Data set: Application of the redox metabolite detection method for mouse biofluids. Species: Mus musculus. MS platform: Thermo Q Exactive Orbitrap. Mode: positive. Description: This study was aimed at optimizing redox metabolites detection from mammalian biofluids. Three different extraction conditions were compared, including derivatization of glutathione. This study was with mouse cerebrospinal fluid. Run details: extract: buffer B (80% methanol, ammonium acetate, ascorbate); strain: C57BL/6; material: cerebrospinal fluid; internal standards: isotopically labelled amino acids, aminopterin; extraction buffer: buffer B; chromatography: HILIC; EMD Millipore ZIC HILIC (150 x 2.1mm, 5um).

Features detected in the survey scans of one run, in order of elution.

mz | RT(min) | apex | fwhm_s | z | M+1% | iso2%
280.983 | 16.67 | 5.0e4 | 186 | - | - | -
557.245 | 16.67 | 3.5e4 | 15 | - | - | -
277.179 | 16.67 | 2.8e4 | 45 | - | - | -
148.025 | 16.67 | 2.2e4 | 133 | - | - | -
492.404 | 16.67 | 2.0e4 | 60 | - | - | -
183.168 | 16.67 | 1.9e4 | 45 | - | - | -
87.092 | 16.67 | 1.9e4 | 78 | - | - | -
408.272 | 16.67 | 1.9e4 | 36 | - | - | -
182.024 | 16.67 | 1.7e4 | 47 | - | - | -
207.174 | 16.67 | 1.4e4 | 11 | - | - | -
468.389 | 16.67 | 1.4e4 | 11 | - | - | -
417.238 | 16.67 | 1.4e4 | 29 | - | - | -
124.112 | 16.70 | 2.9e4 | 29 | - | - | -
173.165 | 16.70 | 2.9e4 | 30 | - | - | -
322.294 | 16.70 | 2.7e4 | 305 | - | - | -
158.117 | 16.70 | 2.5e4 | 201 | - | - | -
250.891 | 16.70 | 2.0e4 | 56 | - | - | -
374.062 | 16.72 | 2.6e4 | 157 | - | - | -
439.219 | 16.72 | 1.9e4 | 20 | - | - | -
165.091 | 16.72 | 1.6e4 | 51 | - | - | -
124.076 | 16.72 | 1.6e4 | 74 | - | - | -
305.268 | 16.72 | 1.5e4 | 30 | - | - | -
312.899 | 16.75 | 1.7e4 | 65 | - | - | -
136.076 | 16.75 | 1.7e4 | 69 | - | - | -
166.046 | 16.75 | 1.7e4 | 23 | - | - | -
370.982 | 16.75 | 1.6e4 | 12 | - | - | -
708.487 | 16.75 | 1.5e4 | 12 | - | - | -
120.089 | 16.78 | 2.5e4 | 50 | - | - | -
137.025 | 16.78 | 1.7e4 | 23 | - | - | -
340.915 | 16.78 | 1.7e4 | 24 | - | - | -
199.133 | 16.78 | 1.7e4 | 63 | - | - | -
144.043 | 16.78 | 1.4e4 | 12 | - | - | -
153.102 | 16.78 | 1.3e4 | 11 | - | - | -
170.117 | 16.80 | 2.3e4 | 290 | - | - | -
294.206 | 16.80 | 1.8e4 | 18 | - | - | -
229.199 | 16.80 | 1.7e4 | 9 | - | - | -
283.225 | 16.80 | 1.4e4 | 11 | - | - | -
394.352 | 16.83 | 2.3e4 | 33 | - | - | -
171.959 | 16.83 | 2.2e4 | 47 | - | - | -
116.053 | 16.83 | 1.9e4 | 86 | - | - | -
157.028 | 16.83 | 1.6e4 | 12 | - | - | -
146.165 | 16.83 | 1.6e4 | 17 | - | - | -
293.174 | 16.83 | 1.5e4 | 11 | - | - | -
526.430 | 16.88 | 2.3e4 | 32 | - | - | -
288.195 | 16.88 | 1.9e4 | 14 | - | - | -
136.112 | 16.90 | 1.9e4 | 14 | - | - | -
155.047 | 16.90 | 1.6e4 | 11 | - | - | -
476.198 | 16.90 | 1.2e4 | 11 | - | - | -
178.903 | 16.90 | 1.2e4 | 17 | - | - | -
142.948 | 16.90 | 1.2e4 | 14 | - | - | -
222.112 | 16.93 | 2.3e4 | 128 | - | - | -
117.139 | 16.93 | 2.0e4 | 12 | - | - | -
234.148 | 16.93 | 1.8e4 | 39 | - | - | -
100.039 | 16.93 | 1.8e4 | 38 | - | - | -
215.973 | 16.93 | 1.7e4 | 53 | - | - | -
145.122 | 16.93 | 1.5e4 | 11 | - | - | -
179.128 | 16.93 | 1.1e4 | 9 | - | - | -
244.190 | 16.95 | 2.7e4 | 48 | - | - | -
163.112 | 16.95 | 2.7e4 | 183 | - | - | -
129.102 | 16.95 | 2.6e4 | 20 | - | - | -
457.157 | 16.95 | 2.3e4 | 139 | - | - | -
126.091 | 16.95 | 2.2e4 | 124 | - | - | -
327.077 | 16.95 | 2.2e4 | 44 | - | - | -
87.044 | 16.95 | 2.1e4 | 100 | - | - | -
75.093 | 16.95 | 2.1e4 | 29 | - | - | -
221.074 | 16.95 | 2.1e4 | 38 | - | - | -
415.211 | 16.95 | 2.0e4 | 89 | - | - | -
211.952 | 16.95 | 1.9e4 | 29 | - | - | -
98.096 | 16.95 | 1.7e4 | 23 | - | - | -
91.054 | 16.95 | 1.6e4 | 8 | - | - | -
309.226 | 16.95 | 1.5e4 | 36 | - | - | -
98.984 | 16.98 | 2.8e4 | 15 | - | - | -
194.154 | 16.98 | 1.9e4 | 47 | - | - | -
182.024 | 16.98 | 1.8e4 | 17 | - | - | -
424.362 | 16.98 | 1.5e4 | 14 | - | - | -
213.148 | 16.98 | 1.2e4 | 14 | - | - | -
760.217 | 17.00 | 1.8e4 | 33 | - | - | -
154.050 | 17.00 | 1.6e4 | 45 | - | - | -
137.132 | 17.00 | 1.6e4 | 8 | - | - | -
418.892 | 17.03 | 2.9e4 | 81 | - | - | -
126.066 | 17.03 | 1.9e4 | 214 | - | - | -
200.201 | 17.03 | 1.9e4 | 80 | - | - | -
181.159 | 17.03 | 1.7e4 | 54 | - | - | -
202.933 | 17.03 | 1.7e4 | 14 | - | - | -
151.087 | 17.03 | 1.4e4 | 12 | - | - | -
352.921 | 17.05 | 4.0e4 | 238 | - | - | -
444.331 | 17.05 | 1.8e4 | 26 | - | - | -
156.102 | 17.08 | 2.5e4 | 143 | - | - | -
139.086 | 17.08 | 1.4e4 | 8 | - | - | -
262.165 | 17.08 | 1.3e4 | 18 | - | - | -
200.128 | 17.08 | 1.1e4 | 17 | - | - | -
334.960 | 17.10 | 2.1e4 | 35 | - | - | -
112.095 | 17.10 | 1.6e4 | 17 | - | - | -
284.221 | 17.10 | 1.6e4 | 24 | - | - | -
166.086 | 17.10 | 1.6e4 | 11 | - | - | -
212.986 | 17.10 | 1.5e4 | 11 | - | - | -
227.200 | 17.10 | 1.5e4 | 26 | - | - | -
116.071 | 17.10 | 1.3e4 | 21 | - | - | -
137.071 | 17.10 | 1.3e4 | 32 | - | - | -
179.990 | 17.13 | 3.1e4 | 29 | - | - | -
